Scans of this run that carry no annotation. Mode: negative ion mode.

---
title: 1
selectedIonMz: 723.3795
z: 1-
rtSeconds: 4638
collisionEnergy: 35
peakList:
- productMz: 366.2974
  intensity: 17.5
- productMz: 367.1147
  intensity: 34.4
- productMz: 411.0884
  intensity: 16.5
- productMz: 563.3605
  intensity: 7.7
- productMz: 589.1429
  intensity: 47.4
- productMz: 619.3488
  intensity: 14.6
- productMz: 645.3209
  intensity: 7.5
- productMz: 652.0076
  intensity: 8.8
- productMz: 677.7161
  intensity: 10.2
- productMz: 678.3802
  intensity: 100.0
- productMz: 679.2920
  intensity: 97.3
- productMz: 681.4572
  intensity: 34.7
- productMz: 689.0053
  intensity: 10.9
- productMz: 707.0089
  intensity: 7.1

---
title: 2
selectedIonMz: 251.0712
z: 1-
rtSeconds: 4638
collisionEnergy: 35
peakList:
- productMz: 99.0017
  intensity: 7.8
- productMz: 134.9917
  intensity: 11.9
- productMz: 136.9942
  intensity: 19.8
- productMz: 151.1174
  intensity: 8.8
- productMz: 180.0511
  intensity: 9.6
- productMz: 190.0335
  intensity: 9.4
- productMz: 194.0822
  intensity: 9.6
- productMz: 206.1637
  intensity: 38.2
- productMz: 208.2299
  intensity: 46.6
- productMz: 209.0762
  intensity: 36.7
- productMz: 222.0641
  intensity: 54.1
- productMz: 223.1412
  intensity: 49.0
- productMz: 233.1631
  intensity: 100.0
- productMz: 235.2048
  intensity: 8.8

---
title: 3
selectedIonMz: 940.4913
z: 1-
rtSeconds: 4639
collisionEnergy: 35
peakList:
- productMz: 308.1536
  intensity: 17.7
- productMz: 590.2072
  intensity: 5.2
- productMz: 627.1995
  intensity: 6.9
- productMz: 628.2611
  intensity: 5.1
- productMz: 667.7335
  intensity: 6.4
- productMz: 681.2855
  intensity: 5.8
- productMz: 682.3888
  intensity: 7.7
- productMz: 776.4215
  intensity: 5.7
- productMz: 802.3726
  intensity: 4.9
- productMz: 803.3046
  intensity: 7.4
- productMz: 819.2095
  intensity: 6.4
- productMz: 820.3478
  intensity: 34.4
- productMz: 878.7100
  intensity: 5.5
- productMz: 922.6004
  intensity: 100.0

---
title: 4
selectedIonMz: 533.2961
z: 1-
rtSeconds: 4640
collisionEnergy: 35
peakList:
- productMz: 251.2621
  intensity: 69.2
- productMz: 253.1487
  intensity: 5.2
- productMz: 298.7190
  intensity: 1.2
- productMz: 486.5687
  intensity: 5.0
- productMz: 487.2077
  intensity: 100.0
- productMz: 490.0120
  intensity: 1.5
- productMz: 496.4321
  intensity: 1.6
- productMz: 497.3711
  intensity: 2.1
- productMz: 498.3826
  intensity: 3.9

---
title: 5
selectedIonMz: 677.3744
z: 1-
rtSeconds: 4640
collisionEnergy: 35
peakList:
- productMz: 235.1219
  intensity: 4.7
- productMz: 253.1513
  intensity: 2.3
- productMz: 279.2621
  intensity: 4.6
- productMz: 287.0702
  intensity: 3.6
- productMz: 304.9438
  intensity: 5.8
- productMz: 379.3038
  intensity: 1.1
- productMz: 385.9069
  intensity: 1.1
- productMz: 397.2652
  intensity: 100.0
- productMz: 415.2780
  intensity: 35.5
- productMz: 513.3492
  intensity: 1.3
- productMz: 613.2227
  intensity: 1.9
- productMz: 633.1280
  intensity: 1.3

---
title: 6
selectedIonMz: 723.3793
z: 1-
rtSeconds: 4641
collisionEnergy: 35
peakList:
- productMz: 233.2865
  intensity: 10.1
- productMz: 366.2397
  intensity: 13.1
- productMz: 367.1865
  intensity: 17.4
- productMz: 381.2323
  intensity: 9.1
- productMz: 398.2853
  intensity: 7.1
- productMz: 411.1644
  intensity: 7.5
- productMz: 531.1060
  intensity: 5.8
- productMz: 589.2151
  intensity: 25.9
- productMz: 677.3681
  intensity: 13.6
- productMz: 678.3207
  intensity: 100.0
- productMz: 679.2741
  intensity: 85.2
- productMz: 681.2773
  intensity: 24.3
- productMz: 705.8917
  intensity: 6.7
- productMz: 706.5778
  intensity: 6.6

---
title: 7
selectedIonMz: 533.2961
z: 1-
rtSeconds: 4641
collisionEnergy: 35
peakList:
- productMz: 251.2709
  intensity: 34.6
- productMz: 252.2809
  intensity: 49.7
- productMz: 253.2978
  intensity: 8.1
- productMz: 254.1486
  intensity: 3.7
- productMz: 278.2992
  intensity: 2.8
- productMz: 403.3690
  intensity: 4.3
- productMz: 413.4231
  intensity: 3.5
- productMz: 420.1718
  intensity: 3.5
- productMz: 471.2917
  intensity: 7.4
- productMz: 482.5568
  intensity: 6.2
- productMz: 488.2484
  intensity: 100.0
- productMz: 496.1786
  intensity: 13.2
- productMz: 497.9908
  intensity: 7.9
- productMz: 516.1789
  intensity: 5.5

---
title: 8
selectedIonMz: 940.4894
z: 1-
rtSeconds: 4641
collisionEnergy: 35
peakList:
- productMz: 308.1408
  intensity: 46.6
- productMz: 614.1623
  intensity: 8.7
- productMz: 628.3704
  intensity: 8.1
- productMz: 654.8127
  intensity: 6.2
- productMz: 681.3139
  intensity: 12.7
- productMz: 682.2600
  intensity: 9.2
- productMz: 775.5994
  intensity: 5.5
- productMz: 776.4245
  intensity: 9.5
- productMz: 811.0509
  intensity: 5.3
- productMz: 819.0775
  intensity: 16.6
- productMz: 820.0987
  intensity: 34.7
- productMz: 870.9437
  intensity: 6.9
- productMz: 878.6304
  intensity: 8.5
- productMz: 922.5710
  intensity: 100.0

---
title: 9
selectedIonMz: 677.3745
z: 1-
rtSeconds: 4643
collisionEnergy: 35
peakList:
- productMz: 235.0518
  intensity: 6.3
- productMz: 279.3062
  intensity: 1.7
- productMz: 287.1348
  intensity: 4.8
- productMz: 305.0878
  intensity: 7.1
- productMz: 397.1479
  intensity: 100.0
- productMz: 415.2974
  intensity: 31.9
- productMz: 527.4927
  intensity: 1.1
- productMz: 585.4107
  intensity: 1.5
- productMz: 593.4632
  intensity: 1.9
- productMz: 614.5279
  intensity: 2.0
- productMz: 631.4713
  intensity: 1.6
- productMz: 633.6098
  intensity: 3.5
- productMz: 641.2474
  intensity: 1.3
- productMz: 659.2501
  intensity: 3.8

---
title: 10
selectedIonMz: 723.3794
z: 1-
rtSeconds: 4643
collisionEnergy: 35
peakList:
- productMz: 233.1272
  intensity: 3.6
- productMz: 322.3696
  intensity: 2.6
- productMz: 337.4077
  intensity: 4.3
- productMz: 367.0752
  intensity: 10.7
- productMz: 381.0897
  intensity: 5.4
- productMz: 398.1831
  intensity: 3.1
- productMz: 411.1730
  intensity: 10.7
- productMz: 445.1240
  intensity: 3.7
- productMz: 589.1683
  intensity: 11.7
- productMz: 677.6368
  intensity: 15.6
- productMz: 678.2685
  intensity: 100.0
- productMz: 679.2464
  intensity: 59.0
- productMz: 681.4404
  intensity: 21.1
- productMz: 710.6247
  intensity: 4.4

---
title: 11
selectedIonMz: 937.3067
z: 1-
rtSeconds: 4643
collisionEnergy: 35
peakList:
- productMz: 366.2111
  intensity: 3.8
- productMz: 461.3964
  intensity: 7.9
- productMz: 609.3575
  intensity: 6.9
- productMz: 611.3842
  intensity: 3.2
- productMz: 623.1844
  intensity: 3.1
- productMz: 625.2806
  intensity: 83.3
- productMz: 653.1728
  intensity: 12.8
- productMz: 679.3428
  intensity: 71.8
- productMz: 745.3108
  intensity: 14.3
- productMz: 772.2490
  intensity: 3.7
- productMz: 773.3795
  intensity: 55.0
- productMz: 798.3696
  intensity: 4.0
- productMz: 799.3300
  intensity: 8.6
- productMz: 817.1961
  intensity: 100.0

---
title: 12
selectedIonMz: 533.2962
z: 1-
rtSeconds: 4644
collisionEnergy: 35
peakList:
- productMz: 234.9017
  intensity: 3.5
- productMz: 251.2712
  intensity: 37.7
- productMz: 252.2469
  intensity: 38.0
- productMz: 253.2198
  intensity: 3.8
- productMz: 270.9089
  intensity: 5.0
- productMz: 300.1998
  intensity: 3.1
- productMz: 405.3689
  intensity: 2.4
- productMz: 462.2623
  intensity: 2.7
- productMz: 487.4849
  intensity: 23.8
- productMz: 488.1680
  intensity: 100.0
- productMz: 490.8804
  intensity: 2.8
- productMz: 496.2851
  intensity: 10.9
- productMz: 498.2783
  intensity: 3.4
- productMz: 515.3395
  intensity: 2.9

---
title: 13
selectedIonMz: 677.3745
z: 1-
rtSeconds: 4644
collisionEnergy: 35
peakList:
- productMz: 235.1054
  intensity: 9.8
- productMz: 279.2866
  intensity: 20.8
- productMz: 287.1057
  intensity: 29.8
- productMz: 288.1899
  intensity: 8.7
- productMz: 305.2393
  intensity: 8.7
- productMz: 338.2462
  intensity: 7.0
- productMz: 362.1071
  intensity: 13.8
- productMz: 397.2247
  intensity: 88.2
- productMz: 398.2618
  intensity: 100.0
- productMz: 415.2952
  intensity: 52.3
- productMz: 416.2069
  intensity: 25.0
- productMz: 615.0790
  intensity: 13.7
- productMz: 619.4506
  intensity: 7.5
- productMz: 634.4272
  intensity: 8.3

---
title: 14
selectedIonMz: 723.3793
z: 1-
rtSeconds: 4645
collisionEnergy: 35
peakList:
- productMz: 397.2279
  intensity: 10.3
- productMz: 415.2745
  intensity: 1.4
- productMz: 676.7440
  intensity: 8.2
- productMz: 677.3544
  intensity: 100.0

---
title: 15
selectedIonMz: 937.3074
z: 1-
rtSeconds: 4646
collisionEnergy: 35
peakList:
- productMz: 461.1329
  intensity: 12.2
- productMz: 609.1625
  intensity: 7.1
- productMz: 611.3564
  intensity: 4.2
- productMz: 623.3100
  intensity: 7.1
- productMz: 625.3287
  intensity: 100.0
- productMz: 639.4022
  intensity: 4.2
- productMz: 653.2038
  intensity: 11.5
- productMz: 679.3196
  intensity: 82.5
- productMz: 697.3297
  intensity: 4.7
- productMz: 745.2448
  intensity: 10.8
- productMz: 773.2167
  intensity: 54.3
- productMz: 799.3276
  intensity: 6.2
- productMz: 817.1595
  intensity: 97.8
- productMz: 893.4523
  intensity: 6.2

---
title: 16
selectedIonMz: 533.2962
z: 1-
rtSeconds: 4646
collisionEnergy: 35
peakList:
- productMz: 244.0335
  intensity: 1.6
- productMz: 244.9294
  intensity: 3.9
- productMz: 251.1945
  intensity: 24.0
- productMz: 252.2253
  intensity: 50.8
- productMz: 253.2364
  intensity: 3.4
- productMz: 254.0630
  intensity: 7.4
- productMz: 418.3422
  intensity: 2.6
- productMz: 462.0988
  intensity: 1.7
- productMz: 488.0801
  intensity: 100.0
- productMz: 488.7662
  intensity: 5.9
- productMz: 498.3137
  intensity: 13.1
- productMz: 516.5318
  intensity: 2.9
- productMz: 517.3021
  intensity: 3.0
- productMz: 525.3670
  intensity: 11.6

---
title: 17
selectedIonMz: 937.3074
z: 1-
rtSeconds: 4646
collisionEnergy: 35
peakList:
- productMz: 461.4455
  intensity: 8.3
- productMz: 624.2441
  intensity: 6.7
- productMz: 625.2736
  intensity: 66.9
- productMz: 626.2512
  intensity: 54.2
- productMz: 653.1924
  intensity: 16.6
- productMz: 679.2974
  intensity: 69.9
- productMz: 680.3558
  intensity: 34.4
- productMz: 745.2463
  intensity: 8.8
- productMz: 746.3837
  intensity: 13.0
- productMz: 773.2692
  intensity: 46.5
- productMz: 774.2828
  intensity: 55.8
- productMz: 800.2864
  intensity: 7.4
- productMz: 817.1969
  intensity: 80.0
- productMz: 818.1340
  intensity: 100.0

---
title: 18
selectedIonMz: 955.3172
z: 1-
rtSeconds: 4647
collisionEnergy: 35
peakList:
- productMz: 487.2690
  intensity: 100.0
- productMz: 625.4901
  intensity: 3.9
- productMz: 627.6369
  intensity: 3.9
- productMz: 645.5396
  intensity: 4.1
- productMz: 653.7641
  intensity: 4.5
- productMz: 665.0452
  intensity: 5.7
- productMz: 682.7143
  intensity: 4.2
- productMz: 713.0603
  intensity: 7.1
- productMz: 773.3966
  intensity: 5.6
- productMz: 803.3668
  intensity: 17.7
- productMz: 834.6647
  intensity: 7.7
- productMz: 835.3678
  intensity: 17.0
- productMz: 894.7376
  intensity: 4.2
- productMz: 937.1868
  intensity: 10.3

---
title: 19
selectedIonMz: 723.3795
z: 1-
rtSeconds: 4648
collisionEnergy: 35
peakList:
- productMz: 397.2477
  intensity: 6.0
- productMz: 677.2621
  intensity: 100.0

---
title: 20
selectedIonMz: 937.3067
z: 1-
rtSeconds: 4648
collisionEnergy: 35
peakList:
- productMz: 366.1504
  intensity: 4.1
- productMz: 461.2558
  intensity: 13.0
- productMz: 609.1592
  intensity: 8.4
- productMz: 611.4279
  intensity: 4.3
- productMz: 623.3060
  intensity: 5.7
- productMz: 625.2335
  intensity: 86.5
- productMz: 639.3323
  intensity: 5.0
- productMz: 653.0970
  intensity: 12.6
- productMz: 679.3347
  intensity: 63.1
- productMz: 697.2588
  intensity: 7.1
- productMz: 745.3351
  intensity: 11.4
- productMz: 773.3188
  intensity: 59.6
- productMz: 799.3729
  intensity: 5.9
- productMz: 817.2253
  intensity: 100.0

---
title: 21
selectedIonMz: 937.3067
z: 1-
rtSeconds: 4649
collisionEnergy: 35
peakList:
- productMz: 461.2941
  intensity: 11.0
- productMz: 462.3675
  intensity: 8.5
- productMz: 625.1932
  intensity: 100.0
- productMz: 626.3535
  intensity: 53.3
- productMz: 653.3401
  intensity: 11.1
- productMz: 679.2878
  intensity: 75.0
- productMz: 680.3352
  intensity: 40.6
- productMz: 698.2396
  intensity: 8.2
- productMz: 745.4484
  intensity: 9.3
- productMz: 746.4518
  intensity: 7.4
- productMz: 773.2065
  intensity: 47.6
- productMz: 774.3548
  intensity: 50.7
- productMz: 817.2094
  intensity: 95.1
- productMz: 818.2538
  intensity: 75.1

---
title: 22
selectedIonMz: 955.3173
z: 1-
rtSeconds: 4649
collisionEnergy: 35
peakList:
- productMz: 487.2768
  intensity: 100.0
- productMz: 503.0814
  intensity: 2.5
- productMz: 521.5988
  intensity: 2.8
- productMz: 665.3500
  intensity: 8.2
- productMz: 681.3290
  intensity: 4.3
- productMz: 803.2120
  intensity: 7.7
- productMz: 816.4305
  intensity: 6.3
- productMz: 817.3201
  intensity: 7.8
- productMz: 818.3867
  intensity: 7.2
- productMz: 819.3835
  intensity: 3.3
- productMz: 834.2643
  intensity: 3.2
- productMz: 835.1426
  intensity: 4.1
- productMz: 903.4574
  intensity: 3.3
- productMz: 937.3300
  intensity: 12.8

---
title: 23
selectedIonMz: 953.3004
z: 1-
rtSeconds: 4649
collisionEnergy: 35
peakList:
- productMz: 503.2155
  intensity: 32.9
- productMz: 504.9846
  intensity: 10.6
- productMz: 587.1280
  intensity: 8.5
- productMz: 623.2421
  intensity: 8.2
- productMz: 625.2067
  intensity: 22.6
- productMz: 651.4827
  intensity: 10.5
- productMz: 679.2849
  intensity: 8.0
- productMz: 789.4240
  intensity: 14.8
- productMz: 815.3514
  intensity: 64.6
- productMz: 817.2232
  intensity: 64.0
- productMz: 833.2969
  intensity: 100.0
- productMz: 857.7783
  intensity: 10.3
- productMz: 909.4282
  intensity: 9.7
- productMz: 935.1916
  intensity: 36.4

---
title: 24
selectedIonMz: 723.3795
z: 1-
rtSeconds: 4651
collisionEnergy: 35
peakList:
- productMz: 255.2943
  intensity: 1.9
- productMz: 397.1652
  intensity: 5.6
- productMz: 415.3273
  intensity: 1.7
- productMz: 677.2438
  intensity: 100.0
- productMz: 677.8632
  intensity: 2.0

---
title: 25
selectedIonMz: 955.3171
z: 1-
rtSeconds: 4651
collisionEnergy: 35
peakList:
- productMz: 487.2329
  intensity: 100.0
- productMz: 501.3788
  intensity: 4.8
- productMz: 665.3324
  intensity: 4.1
- productMz: 681.5358
  intensity: 6.4
- productMz: 682.5978
  intensity: 3.3
- productMz: 803.2371
  intensity: 11.9
- productMz: 816.8300
  intensity: 7.7
- productMz: 817.5307
  intensity: 7.1
- productMz: 818.8871
  intensity: 5.4
- productMz: 834.6407
  intensity: 4.3
- productMz: 835.4139
  intensity: 10.6
- productMz: 892.7485
  intensity: 4.9
- productMz: 936.3297
  intensity: 5.1
- productMz: 937.3126
  intensity: 19.8

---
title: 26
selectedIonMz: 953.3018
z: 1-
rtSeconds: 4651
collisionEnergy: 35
peakList:
- productMz: 503.1906
  intensity: 53.6
- productMz: 625.2158
  intensity: 7.0
- productMz: 665.4199
  intensity: 9.0
- productMz: 677.2806
  intensity: 7.4
- productMz: 679.3713
  intensity: 6.3
- productMz: 799.3215
  intensity: 20.9
- productMz: 815.3216
  intensity: 63.9
- productMz: 817.3641
  intensity: 72.8
- productMz: 833.3452
  intensity: 100.0
- productMz: 859.1317
  intensity: 7.2
- productMz: 884.0896
  intensity: 21.8
- productMz: 909.2480
  intensity: 6.8
- productMz: 935.3284
  intensity: 20.2
- productMz: 938.0330
  intensity: 8.4

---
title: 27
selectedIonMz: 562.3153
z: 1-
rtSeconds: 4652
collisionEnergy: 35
peakList:
- productMz: 269.1414
  intensity: 45.0
- productMz: 277.2294
  intensity: 1.5
- productMz: 311.2433
  intensity: 1.4
- productMz: 411.1404
  intensity: 1.1
- productMz: 431.1813
  intensity: 8.0
- productMz: 443.3413
  intensity: 1.7
- productMz: 502.3608
  intensity: 100.0
- productMz: 503.4120
  intensity: 1.7
- productMz: 526.1690
  intensity: 1.5
- productMz: 544.7427
  intensity: 3.4

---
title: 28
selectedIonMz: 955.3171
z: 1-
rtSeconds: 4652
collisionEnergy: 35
peakList:
- productMz: 371.3010
  intensity: 6.7
- productMz: 446.2847
  intensity: 5.4
- productMz: 464.5178
  intensity: 5.7
- productMz: 487.2667
  intensity: 100.0
- productMz: 488.2514
  intensity: 58.6
- productMz: 608.4399
  intensity: 5.0
- productMz: 666.0222
  intensity: 5.0
- productMz: 682.4883
  intensity: 6.8
- productMz: 683.5446
  intensity: 11.0
- productMz: 804.2519
  intensity: 10.0
- productMz: 836.4213
  intensity: 9.7
- productMz: 899.5662
  intensity: 5.8
- productMz: 937.7615
  intensity: 7.5
- productMz: 938.4206
  intensity: 10.2

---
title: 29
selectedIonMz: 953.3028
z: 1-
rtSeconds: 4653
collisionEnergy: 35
peakList:
- productMz: 487.0948
  intensity: 5.1
- productMz: 503.2959
  intensity: 30.1
- productMz: 623.2215
  intensity: 6.2
- productMz: 677.1143
  intensity: 5.4
- productMz: 679.0792
  intensity: 17.5
- productMz: 695.1412
  intensity: 7.0
- productMz: 773.4034
  intensity: 3.6
- productMz: 787.3531
  intensity: 4.7
- productMz: 789.4152
  intensity: 9.0
- productMz: 815.2259
  intensity: 55.6
- productMz: 817.2326
  intensity: 30.0
- productMz: 833.1788
  intensity: 100.0
- productMz: 909.0806
  intensity: 6.5
- productMz: 935.2258
  intensity: 8.4

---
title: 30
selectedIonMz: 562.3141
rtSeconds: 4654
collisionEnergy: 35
peakList:
- productMz: 269.1429
  intensity: 32.0
- productMz: 277.3461
  intensity: 1.1
- productMz: 431.2842
  intensity: 4.5
- productMz: 443.3223
  intensity: 2.0
- productMz: 502.3900
  intensity: 100.0
- productMz: 544.1335
  intensity: 1.9
- productMz: 545.5325
  intensity: 1.3

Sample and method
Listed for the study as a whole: Petroselinum crispum, blank sample
Instrument: LTQ-FT (Thermo Fisher Scientific)
Sample: organism: Petroselinum crispum; treatment: cultivation shelf grown, 34S labeled; tissue: root; cultivar: Paramount
Project: LC-MS analysis of parsley
